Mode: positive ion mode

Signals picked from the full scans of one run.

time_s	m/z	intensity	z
953	101.511	1.0e1	-
954	136.023	1.0e1	-
954	186.986	1.0e1	-
954	713.451	8.1e0	-
954	153.127	7.2e0	-
954	100.080	7.1e0	-
954	236.173	7.1e0	-
954	394.345	7.1e0	-
954	626.204	6.1e0	-
954	423.325	6.1e0	-
955	102.129	1.5e1	-
955	117.959	1.3e1	-
955	101.012	6.1e0	-
955	311.232	6.1e0	-
956	658.513	1.9e1	-
956	746.551	9.1e0	-
956	483.819	7.1e0	-
957	932.639	2.0e1	-
957	646.373	2.0e1	-
957	529.416	5.1e0	-
958	566.297	1.9e1	-
958	572.460	9.1e0	-
958	452.395	9.1e0	-
958	112.088	5.1e0	-
958	600.468	5.1e0	-
959	105.961	5.1e0	-
960	688.422	1.3e1	-
960	482.829	1.2e1	-
961	282.279	2.0e1	-
961	673.439	1.3e1	-
961	313.244	8.1e0	-
962	538.158	1.6e1	-
962	485.389	1.2e1	-
962	136.025	9.1e0	-
962	106.905	9.0e0	-
962	108.911	8.1e0	-
962	133.978	6.1e0	-
962	146.982	6.1e0	-
963	385.356	9.1e0	-
963	415.302	5.0e0	-
964	566.309	1.8e1	-
964	686.408	1.6e1	-
964	408.923	7.1e0	-
965	440.362	2.1e1	-
965	754.516	2.0e1	1
965	182.967	1.2e1	-
966	101.009	9.8e0	-
966	312.312	4.1e0	-
967	610.173	1.8e1	-
967	339.349	1.6e1	-
967	171.149	1.5e1	-
967	102.072	1.5e1	-
967	377.331	1.0e1	-
967	392.290	7.1e0	-
967	380.337	5.1e0	-
967	367.343	3.0e0	-
968	184.988	1.2e1	-
968	438.386	1.0e1	-
968	452.387	6.1e0	-
969	228.201	2.0e1	-
969	828.529	5.1e0	-
970	217.108	5.1e0	-
970	319.299	4.5e0	-
970	496.421	3.0e0	-
971	236.167	9.7e0	-
971	519.155	6.1e0	-
971	146.978	5.1e0	-
972	199.183	6.1e0	-
973	391.285	1.8e1	-
973	145.957	1.0e1	-
973	101.969	1.0e1	-
973	366.328	6.1e0	-
973	313.247	5.3e0	-
974	611.194	1.5e1	-
974	566.307	1.2e1	-
974	106.910	1.2e1	-
974	297.241	6.1e0	-
975	715.202	7.1e0	-
975	335.278	7.1e0	-
976	142.100	1.7e1	-
976	538.167	9.1e0	-
976	106.904	8.1e0	-
976	527.446	6.1e0	-
976	359.199	2.0e0	-
977	111.018	2.1e1	-
977	538.179	1.3e1	-
977	484.807	2.0e0	-
978	284.306	1.0e1	-
978	139.993	5.1e0	-
979	100.075	6.1e0	-
982	484.399	1.7e1	-
982	115.962	1.1e1	-
982	120.056	3.0e0	-
983	124.087	7.1e0	-
983	195.126	6.1e0	-
983	125.108	2.0e0	-
984	112.087	1.0e1	-
984	101.008	6.1e0	-
984	101.510	6.1e0	-
984	112.015	6.1e0	-
